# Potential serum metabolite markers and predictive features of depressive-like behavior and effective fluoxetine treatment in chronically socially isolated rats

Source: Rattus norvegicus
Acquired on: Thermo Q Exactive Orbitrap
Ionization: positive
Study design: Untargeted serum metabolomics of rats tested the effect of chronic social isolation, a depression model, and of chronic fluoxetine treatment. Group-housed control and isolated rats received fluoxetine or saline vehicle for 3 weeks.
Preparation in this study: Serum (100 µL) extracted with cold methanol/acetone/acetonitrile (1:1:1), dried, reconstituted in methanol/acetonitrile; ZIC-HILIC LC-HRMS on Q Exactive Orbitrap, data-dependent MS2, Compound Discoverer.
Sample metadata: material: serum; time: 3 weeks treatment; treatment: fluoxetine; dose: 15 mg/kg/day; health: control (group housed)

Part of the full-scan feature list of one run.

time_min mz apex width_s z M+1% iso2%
21.14 128.0703 2.4e5 290 - - -
21.14 83.0678 8.3e4 23 - - -
21.19 95.0602 1.5e6 69 - - -
21.19 197.0003 1.5e6 13 - - -
21.19 154.9898 9.2e5 13 - - -
21.19 138.9949 4.3e5 13 - - -
21.19 224.0110 2.6e5 13 - - -
21.19 110.0197 2.1e5 13 - - -
21.19 199.0007 1.9e5 13 - - -
21.19 223.9878 1.8e5 13 - - -
21.19 196.0163 1.8e5 13 - - -
21.19 181.9877 1.8e5 13 - - -
21.19 180.9893 1.7e5 13 - - -
21.19 180.0214 1.4e5 13 - - -
21.19 169.9768 1.3e5 13 - - -
21.19 141.9578 1.2e5 13 - - -
21.19 155.9735 1.1e5 13 - - -
21.19 141.9830 1.1e5 13 - - -
21.19 153.0106 1.1e5 13 - - -
21.19 195.9930 1.0e5 16 - - -
21.19 195.0050 8.9e4 13 - - -
21.19 186.9805 8.7e4 13 - - -
21.19 157.0055 8.1e4 13 - - -
21.19 200.9960 7.9e4 13 - - -
21.19 128.9504 6.8e4 16 - - -
21.19 152.9945 6.5e4 16 - - -
21.19 137.9870 6.3e4 16 - - -
21.19 167.9981 6.2e4 16 - - -
21.19 196.0035 6.0e4 13 - - -
21.19 113.9631 5.9e4 13 - - -
21.19 354.9305 5.9e4 23 - - -
21.19 103.9549 5.1e4 13 - - -
21.19 153.9930 3.1e4 30 - - -
21.19 216.0062 3.0e4 69 - - -
21.19 178.9903 2.8e4 16 - - -
21.19 252.0780 1.9e4 89 - - -
21.25 83.0398 4.7e4 23 - - -
21.35 72.0807 9.2e5 13 - - -
21.35 62.0431 3.1e4 366 - - -
21.41 89.1071 1.3e6 10 1 7 -
